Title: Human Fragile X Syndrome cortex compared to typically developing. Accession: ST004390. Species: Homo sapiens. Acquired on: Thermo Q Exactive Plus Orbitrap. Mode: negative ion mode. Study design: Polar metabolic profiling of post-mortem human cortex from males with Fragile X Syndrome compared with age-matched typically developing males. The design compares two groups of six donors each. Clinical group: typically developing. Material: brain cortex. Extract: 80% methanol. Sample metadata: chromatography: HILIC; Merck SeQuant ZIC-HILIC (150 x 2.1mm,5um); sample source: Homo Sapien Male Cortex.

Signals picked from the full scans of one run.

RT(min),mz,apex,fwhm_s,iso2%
0.79,107.024,4.9e4,12,-
0.79,147.067,4.7e4,10,-
0.79,86.023,3.7e4,41,-
0.79,99.019,3.7e4,16,-
0.79,149.046,3.6e4,10,-
0.79,96.055,3.5e4,9,-
0.79,95.024,3.0e4,13,-
0.86,121.051,9.1e4,10,-
0.86,114.018,4.3e4,25,-
0.86,144.056,3.6e4,12,-
0.94,139.006,3.0e4,51,-
0.96,109.039,3.0e5,6,-
0.96,145.051,2.0e5,6,-
0.96,120.056,1.4e5,6,-
0.96,134.035,1.3e5,6,-
0.96,92.024,1.2e5,6,-
0.96,148.051,1.2e5,6,-
0.96,130.040,1.1e5,6,-
0.96,123.055,9.0e4,6,-
0.96,131.035,7.2e4,7,-
0.96,186.078,7.0e4,4,-
0.96,107.024,7.0e4,6,-
0.96,124.050,7.0e4,4,-
0.96,162.066,6.5e4,4,-
0.96,147.067,6.4e4,6,-
0.96,175.062,6.2e4,4,-
0.96,81.044,5.8e4,6,-
0.96,110.035,5.4e4,6,-
0.96,138.066,4.9e4,4,-
0.96,93.008,4.5e4,7,-
0.96,95.024,4.4e4,4,-
0.96,108.055,4.3e4,4,-
0.96,137.035,4.2e4,19,-
0.96,125.034,3.9e4,6,-
1.03,88.039,3.4e5,9,-
1.03,228.932,3.3e4,42,-
1.06,93.016,3.3e4,70,-
1.11,143.107,2.6e5,15,-
1.11,148.051,8.9e4,12,-
1.11,121.051,7.7e4,6,-
1.11,96.055,4.0e4,12,-
1.11,149.046,3.4e4,10,-
1.16,107.035,3.2e5,9,-
1.16,204.913,3.8e4,63,-
1.16,138.066,3.0e4,9,-
1.18,145.051,1.5e5,10,-
1.18,91.029,1.1e5,12,-
1.18,130.040,1.1e5,9,-
1.18,134.035,8.6e4,9,-
1.18,105.045,8.5e4,10,-
1.18,118.040,8.3e4,10,-
1.18,136.051,6.7e4,12,-
1.18,157.051,6.5e4,12,-
1.18,186.078,5.4e4,12,-
1.18,133.051,5.4e4,10,-
1.18,144.056,4.3e4,7,-
1.18,107.024,4.3e4,10,-
1.18,198.078,4.2e4,7,-
1.18,146.071,3.9e4,12,-
1.18,162.066,3.5e4,12,-
1.18,213.089,3.2e4,6,-
1.20,92.024,8.8e4,12,-
1.20,131.035,7.1e4,4,-
1.20,150.066,6.5e4,13,-
1.20,147.067,6.0e4,10,-
1.20,189.077,3.8e4,6,-
1.20,96.008,3.2e4,58,-
1.20,187.062,3.0e4,10,-
1.23,116.927,1.8e5,16,-
1.25,116.070,2.7e5,80,-
1.25,110.999,5.5e4,45,-
1.28,169.097,2.1e5,58,-
1.33,134.046,6.0e4,18,-
1.37,123.901,6.2e4,23,-
1.37,162.957,3.0e4,6,-
1.40,881.520,4.9e4,10,-
1.40,804.533,4.6e4,7,-
1.40,808.551,3.8e4,10,-
1.42,760.515,2.5e5,10,15
1.42,883.536,2.1e5,12,-
1.42,810.530,1.6e5,12,-
1.42,379.753,1.4e5,7,-
1.42,489.278,1.1e5,6,-
1.42,863.567,9.8e4,12,-
1.42,833.521,8.3e4,12,-
1.42,861.551,7.5e4,12,-
1.42,98.396,6.4e4,9,-
1.42,92.727,5.7e4,9,-
1.42,747.520,5.2e4,7,-
1.42,463.266,5.1e4,6,-
1.42,465.305,4.7e4,10,-
1.42,808.513,4.5e4,9,-
1.42,816.577,4.0e4,9,-
1.42,778.516,3.7e4,9,-
1.43,661.440,2.4e5,7,12
1.43,392.761,1.8e5,9,-
1.43,589.366,8.2e4,8,-
1.43,421.227,5.9e4,15,-
1.43,564.345,5.3e4,7,-
1.45,806.547,2.6e5,12,-
